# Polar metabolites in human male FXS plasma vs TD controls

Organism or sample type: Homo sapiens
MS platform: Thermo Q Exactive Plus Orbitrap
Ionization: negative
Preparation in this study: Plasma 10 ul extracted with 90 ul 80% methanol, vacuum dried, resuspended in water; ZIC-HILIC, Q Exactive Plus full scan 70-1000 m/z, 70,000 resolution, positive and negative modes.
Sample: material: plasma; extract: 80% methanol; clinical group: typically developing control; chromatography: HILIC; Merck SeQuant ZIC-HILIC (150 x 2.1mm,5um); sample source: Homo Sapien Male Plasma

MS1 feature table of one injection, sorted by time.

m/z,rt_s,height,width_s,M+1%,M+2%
76.003,8,4.4e5,9,-,-
94.003,8,3.9e5,9,-,-
146.054,8,2.7e5,20,-,-
98.035,8,2.0e5,10,-,-
79.029,8,1.4e5,10,-,-
187.073,8,1.4e5,6,-,-
106.044,8,1.2e5,7,-,-
187.081,8,1.0e5,9,-,-
197.082,8,9.8e4,10,-,-
218.104,8,9.5e4,9,-,-
126.030,8,8.9e4,10,-,-
119.043,8,8.7e4,12,-,-
146.046,8,8.0e4,17,-,-
174.041,8,7.8e4,16,-,-
176.065,8,7.5e4,6,-,-
180.041,8,7.2e4,9,-,-
152.082,8,7.1e4,7,-,-
125.071,8,7.1e4,10,-,-
194.056,8,7.0e4,7,-,-
147.030,9,1.9e5,9,-,-
149.054,9,9.5e4,9,-,-
181.051,9,7.5e4,10,-,-
212.057,9,7.4e4,10,-,-
215.093,11,9.4e4,12,-,-
190.061,11,8.2e4,16,-,-
131.043,11,8.0e4,10,-,-
207.088,11,7.1e4,6,-,-
132.039,12,9.5e4,6,-,-
120.065,17,3.9e5,30,-,-
123.066,19,8.0e4,10,-,-
154.061,19,7.8e4,10,-,-
131.035,22,7.3e5,6,-,-
129.038,25,9.9e4,95,-,-
112.984,35,8.0e5,22,-,-
147.030,35,1.4e5,13,-,-
84.019,35,9.2e4,9,-,-
190.061,35,9.2e4,13,-,-
125.071,35,8.3e4,13,-,-
144.019,35,8.1e4,16,-,-
123.030,35,7.8e4,9,-,-
119.043,35,7.8e4,14,-,-
73.016,35,7.5e4,9,-,-
93.045,35,7.4e4,14,-,-
148.039,35,7.4e4,20,-,-
115.029,41,7.9e4,22,-,-
80.964,43,7.5e5,6,-,-
131.035,43,7.1e5,9,-,-
135.038,43,7.7e4,7,-,-
80.964,50,7.9e5,13,-,-
139.003,50,9.4e4,97,-,-
121.028,51,2.1e5,77,-,-
142.040,51,1.5e5,16,-,-
199.073,51,1.3e5,13,-,-
100.998,51,1.3e5,13,-,-
218.104,51,1.0e5,9,-,-
172.051,51,1.0e5,30,-,-
123.066,51,9.7e4,10,-,-
126.030,51,9.6e4,12,-,-
227.068,51,9.5e4,7,-,-
84.019,51,9.3e4,6,-,-
154.061,51,8.7e4,7,-,-
219.088,51,8.4e4,13,-,-
195.067,51,8.1e4,10,-,-
144.019,51,8.1e4,10,-,-
189.041,51,8.0e4,14,-,-
217.073,51,7.9e4,13,-,-
125.071,51,7.4e4,9,-,-
121.059,51,7.4e4,17,-,-
122.054,51,7.3e4,14,-,-
106.048,51,7.2e4,19,-,-
147.030,53,1.2e5,12,-,-
115.029,53,8.2e4,7,-,-
149.082,53,7.4e4,10,-,-
94.976,53,7.2e4,7,-,-
123.030,54,9.4e4,9,-,-
158.054,54,9.3e4,19,-,-
162.041,54,8.6e4,91,-,-
141.029,54,7.2e4,10,-,-
107.037,57,1.5e5,9,-,-
103.002,57,7.1e4,17,-,-
123.901,60,7.1e4,26,-,-
148.039,61,9.7e4,20,-,-
157.086,61,7.1e4,26,-,-
113.023,67,5.9e5,26,-,-
196.062,67,2.1e5,25,-,-
147.030,67,2.0e5,9,-,-
84.027,67,1.6e5,16,-,-
199.073,67,1.4e5,23,-,-
126.019,67,1.2e5,40,-,-
189.041,67,1.2e5,23,-,-
180.077,67,1.0e5,29,-,-
115.029,67,1.0e5,17,-,-
197.082,67,1.0e5,23,-,-
170.046,67,9.6e4,7,-,-
79.029,67,9.1e4,25,-,-
187.073,67,8.9e4,7,-,-
141.029,67,8.9e4,25,-,-
149.054,67,8.8e4,42,-,-
217.073,67,8.5e4,14,-,-
160.070,67,8.3e4,26,-,-
126.030,67,8.2e4,23,-,-
149.082,67,7.9e4,25,-,-
186.041,67,7.7e4,10,-,-
187.098,67,7.5e4,23,-,-
187.081,67,7.4e4,20,-,-
119.048,67,7.4e4,10,-,-
125.071,67,7.0e4,9,-,-
144.019,69,8.5e4,17,-,-
94.982,70,7.1e4,6,-,-
94.040,71,9.9e4,10,-,-
131.043,71,8.2e4,16,-,-
146.046,71,7.7e4,9,-,-
138.055,71,7.4e4,33,-,-
80.964,73,8.5e5,219,-,-
99.044,73,9.1e4,90,-,-
219.088,73,7.2e4,22,-,-
133.991,76,1.0e5,40,-,-
134.972,76,7.7e4,95,-,-
99.925,76,7.0e4,32,-,-
107.037,77,1.6e5,9,-,-
79.029,77,1.3e5,13,-,-
155.045,77,8.9e4,72,-,-
157.086,77,8.0e4,32,-,-
127.039,77,7.4e4,36,-,-
139.974,82,8.4e4,10,-,-
90.026,83,8.0e4,64,-,-
99.019,84,7.8e5,14,-,-
108.019,84,7.6e5,14,-,-
110.035,84,7.3e5,25,-,-
76.003,84,4.6e5,12,-,-
94.003,84,3.7e5,12,-,-
97.039,84,3.4e5,14,-,-
98.035,84,2.1e5,9,-,-
104.024,84,2.0e5,13,-,-
97.003,84,2.0e5,25,-,-
115.014,84,1.8e5,13,-,-
100.998,84,1.8e5,13,-,-
151.061,84,1.7e5,30,-,-
140.045,84,1.7e5,25,-,-
188.093,84,1.7e5,25,-,-
137.046,84,1.6e5,9,-,-
94.040,84,1.5e5,12,-,-
185.046,84,1.4e5,29,-,-
165.041,84,1.2e5,45,-,-
201.089,84,1.2e5,25,-,-
84.019,84,1.2e5,23,-,-
154.061,84,1.1e5,7,-,-
108.032,84,1.1e5,23,-,-
123.030,84,1.1e5,23,-,-
178.073,84,1.1e5,27,-,-
187.073,84,1.0e5,13,-,-
139.014,84,9.8e4,12,-,-
158.054,84,9.8e4,26,-,-
93.045,84,9.4e4,25,-,-
96.044,84,9.1e4,45,-,-
123.066,84,8.5e4,22,-,-
73.016,84,8.4e4,56,-,-
125.071,84,8.4e4,16,-,-
124.014,84,8.0e4,6,-,-
207.088,84,8.0e4,6,-,-
168.041,84,7.9e4,26,-,-
127.014,84,7.7e4,6,-,-
72.008,84,7.7e4,13,-,-
175.025,84,7.3e4,20,-,-
153.066,84,7.2e4,16,-,-
109.051,84,7.0e4,6,-,-
180.041,84,7.0e4,14,-,-
84.044,84,6.9e4,13,-,-
172.051,86,1.0e5,39,-,-
123.901,86,7.4e4,23,-,-
187.081,92,7.7e4,14,-,-
101.060,93,1.6e5,100,-,-
79.956,93,1.5e5,32,-,-
100.998,93,1.0e5,14,-,-
93.045,93,7.8e4,14,-,-
121.029,95,2.1e5,25,-,-
84.027,95,1.1e5,17,-,-
150.041,96,8.4e4,26,-,-
84.019,96,8.0e4,7,-,-
149.054,96,7.9e4,13,-,-
94.976,96,7.6e4,27,-,-
140.034,97,9.3e4,68,-,-
148.039,97,7.4e4,30,-,-
187.098,99,8.3e4,14,-,-
218.068,100,1.1e5,16,-,-
212.057,100,9.6e4,43,-,-
103.998,100,7.9e4,16,-,-
165.066,100,7.5e4,9,-,-
119.043,100,7.2e4,14,-,-
76.003,102,2.7e5,14,-,-
155.035,102,1.7e5,16,-,-
104.024,102,1.3e5,14,-,-
123.030,102,1.3e5,13,-,-
117.045,102,1.2e5,16,-,-
172.070,102,1.2e5,40,-,-
189.041,102,1.1e5,9,-,-
146.046,102,1.0e5,10,-,-
217.073,102,9.7e4,16,-,-
170.046,102,9.6e4,30,-,-
92.032,102,9.6e4,14,-,-
158.054,102,9.5e4,10,-,-
153.066,102,9.4e4,13,-,-
215.093,102,9.0e4,27,-,-
149.082,102,8.4e4,13,-,-
190.062,102,8.2e4,45,-,-
176.093,102,7.9e4,7,-,-
215.068,102,7.5e4,7,-,-
273.127,103,9.4e4,6,-,-
332.174,105,3.2e5,6,-,-
509.331,105,3.2e5,7,32,-
495.316,105,1.4e5,6,-,-
647.249,105,9.4e4,3,-,-
280.242,106,3.4e5,4,-,-
505.336,106,1.4e5,6,-,-
325.167,106,1.3e5,4,21,-
484.306,108,5.4e5,9,20,-
584.300,108,5.0e5,9,35,-
250.695,108,2.6e5,9,-,-
417.211,108,2.6e5,7,-,-
337.206,108,1.8e5,9,-,-
307.195,108,1.6e5,6,-,-
332.676,108,1.2e5,7,-,-
534.303,108,7.9e5,6,35,-
279.735,108,6.6e5,9,-,-
381.374,108,6.1e5,7,29,-
395.389,108,6.0e5,7,31,-
561.489,108,4.9e5,10,-,-
309.174,108,4.6e5,7,-,-
498.931,108,3.5e5,7,-,-
321.211,108,3.4e5,7,-,-
421.227,108,3.1e5,7,-,-
661.440,108,2.9e5,6,-,-
280.743,108,2.6e5,7,-,-
347.259,108,2.5e5,9,-,-
634.297,108,1.9e5,6,-,-
228.089,108,1.9e5,4,-,-
367.231,108,1.4e5,3,-,-
462.964,108,1.3e5,5,-,-
433.141,108,1.2e5,7,-,-
479.284,108,1.1e5,4,-,-
353.343,109,4.9e5,9,-,-
857.520,109,4.1e5,9,53,-
605.407,109,4.0e5,7,34,-
275.231,109,3.9e5,7,45,-
294.220,109,3.7e5,9,29,-
754.297,109,3.6e5,9,-,-
393.374,109,3.3e5,6,-,-
365.343,109,3.1e5,7,-,-
861.551,109,3.1e5,11,-,-
859.534,109,2.9e5,9,-,-
284.236,109,2.9e5,7,-,-
277.719,109,2.8e5,6,-,-
810.530,109,2.8e5,10,-,-
353.215,109,2.7e5,7,-,-
398.937,109,1.9e5,6,-,-
263.202,109,1.3e5,4,-,-
368.977,109,1.1e5,3,-,-
274.223,109,8.5e5,8,44,-
289.247,109,7.0e5,7,-,-
295.729,109,6.8e5,10,-,-
250.194,109,6.2e5,9,-,-
264.210,109,4.9e5,8,35,-
551.469,109,4.5e5,10,46,-
423.385,109,3.8e5,11,-,-
409.369,109,3.3e5,10,-,-
353.201,109,2.1e5,7,-,-
569.479,109,1.9e5,10,-,-
236.680,109,1.9e5,10,-,-
533.458,109,1.8e5,9,-,-
266.225,109,1.7e5,6,-,-
351.327,109,1.6e5,4,-,-
383.353,109,1.6e5,9,-,-
490.282,109,1.3e5,4,-,-
621.510,109,1.2e5,6,-,-
337.185,109,9.7e4,6,-,-
475.262,109,9.3e4,4,-,-
435.385,109,9.3e4,4,-,-
553.428,109,8.5e4,6,-,-
549.453,110,8.3e5,8,37,-
501.396,110,8.1e5,7,29,-
411.385,110,7.2e5,8,-,-
579.501,110,7.1e5,8,34,21
555.443,110,6.7e5,9,45,-
225.089,110,5.6e5,6,-,-
315.254,110,5.5e5,16,-,-
321.174,110,4.9e5,6,-,-
523.438,110,3.7e5,14,-,-
283.248,110,3.7e5,5,-,-
343.228,110,3.5e5,7,-,-
272.207,110,2.7e5,10,-,-
281.213,110,2.7e5,10,-,-
303.225,110,2.6e5,9,-,-
477.395,110,2.5e5,13,-,-
566.451,110,2.5e5,11,-,-
251.703,110,2.1e5,5,-,-
421.369,110,2.0e5,11,-,-
284.260,110,1.5e5,10,-,-
252.101,110,1.3e5,4,-,-
441.395,111,6.5e5,9,45,-
503.412,111,6.2e5,8,47,-
439.379,111,6.0e5,9,-,-
529.427,111,5.2e5,12,-,-
237.186,111,4.6e5,5,47,-
531.442,111,4.2e5,10,-,-
341.213,111,4.1e5,7,26,-
437.364,111,4.0e5,13,25,-
435.348,111,3.7e5,14,-,-
285.215,111,2.7e5,6,-,-
571.437,111,2.4e5,11,-,-
323.169,111,2.1e5,8,-,-
611.489,111,2.1e5,13,-,-
555.463,111,2.1e5,7,-,-
327.254,111,1.8e5,10,-,-
290.254,111,1.8e5,7,-,-
562.493,111,1.8e5,11,-,-
463.379,111,1.3e5,7,-,-
369.338,111,1.2e5,9,-,-
407.353,111,1.1e5,6,-,-
248.902,112,5.9e5,5,-,-
329.249,112,5.3e5,10,26,-
475.380,112,5.0e5,11,44,-
397.369,112,4.5e5,9,-,-
261.215,112,4.5e5,11,-,-
868.571,112,4.3e5,16,-,-
545.422,112,4.2e5,14,-,-
305.177,112,3.1e5,10,-,-
165.040,112,2.8e5,6,-,-
289.748,112,2.7e5,9,-,-
331.264,112,2.7e5,11,-,-
249.186,112,2.3e5,11,-,-
337.311,112,2.1e5,9,-,-
433.369,112,1.7e5,7,-,-
478.399,112,1.5e5,6,-,-
567.464,112,7.7e5,13,43,-
305.249,112,7.7e5,9,21,-
307.264,112,6.3e5,7,-,-
547.438,112,6.0e5,11,52,-
565.448,112,6.0e5,11,-,-
299.259,112,5.5e5,11,26,-
589.448,112,4.2e5,20,50,-
295.264,112,3.8e5,10,-,-
266.189,112,3.0e5,10,-,-
546.425,112,2.5e5,7,-,-
411.348,112,2.4e5,14,-,-
412.388,112,2.3e5,10,-,-
395.190,112,2.3e5,7,-,-
563.432,112,2.3e5,14,-,-
312.255,112,2.0e5,7,-,-
378.102,112,1.9e5,7,-,-
343.122,112,1.9e5,6,-,-
430.378,112,1.7e5,13,-,-
497.385,112,1.7e5,13,-,-
524.441,112,1.6e5,11,-,-
312.291,112,1.5e5,13,-,-
534.389,112,1.3e5,6,-,-
563.504,112,1.2e5,9,-,-
248.582,113,7.3e5,8,-,-
212.178,113,6.8e5,10,-,-
251.202,113,6.7e5,12,-,-
236.178,113,5.8e5,7,-,-
221.154,113,5.5e5,11,-,-
282.221,113,5.1e5,7,49,-
421.333,113,5.0e5,10,-,-
451.344,113,4.9e5,15,-,-
291.627,113,4.8e5,8,-,-
242.189,113,4.4e5,9,-,-
70.312,113,2.6e5,10,-,-
276.202,113,2.4e5,6,-,-
325.175,113,1.8e5,6,-,-
309.153,113,1.8e5,4,-,-
304.735,113,1.6e5,11,-,-
509.289,113,1.6e5,8,-,-
267.233,113,8.2e5,11,-,-
535.401,113,8.1e5,14,35,-
453.359,113,5.6e5,10,-,-
397.206,113,5.4e5,9,-,-
254.189,113,5.4e5,11,48,-
273.215,113,5.2e5,8,40,-
443.317,113,4.4e5,13,-,-
451.380,113,4.3e5,11,-,-
423.348,113,4.1e5,11,-,-
239.201,113,3.8e5,10,-,-
515.374,113,3.1e5,12,-,-
301.217,113,2.8e5,10,-,-
610.477,113,2.8e5,8,-,-
286.215,113,2.8e5,7,-,-
441.359,113,2.7e5,13,-,-
607.458,113,2.7e5,17,-,-
338.234,113,2.6e5,8,-,-
499.380,113,2.5e5,10,-,-
461.364,113,2.4e5,11,-,-
447.134,113,2.3e5,11,-,-
397.333,113,2.0e5,13,-,-
226.175,113,1.9e5,13,-,-
343.285,113,1.6e5,7,-,-
241.181,115,8.7e5,11,19,-
267.197,115,8.3e5,11,34,-
866.557,115,7.1e5,13,44,-
210.162,115,5.6e5,8,-,-
270.252,115,5.4e5,10,-,-
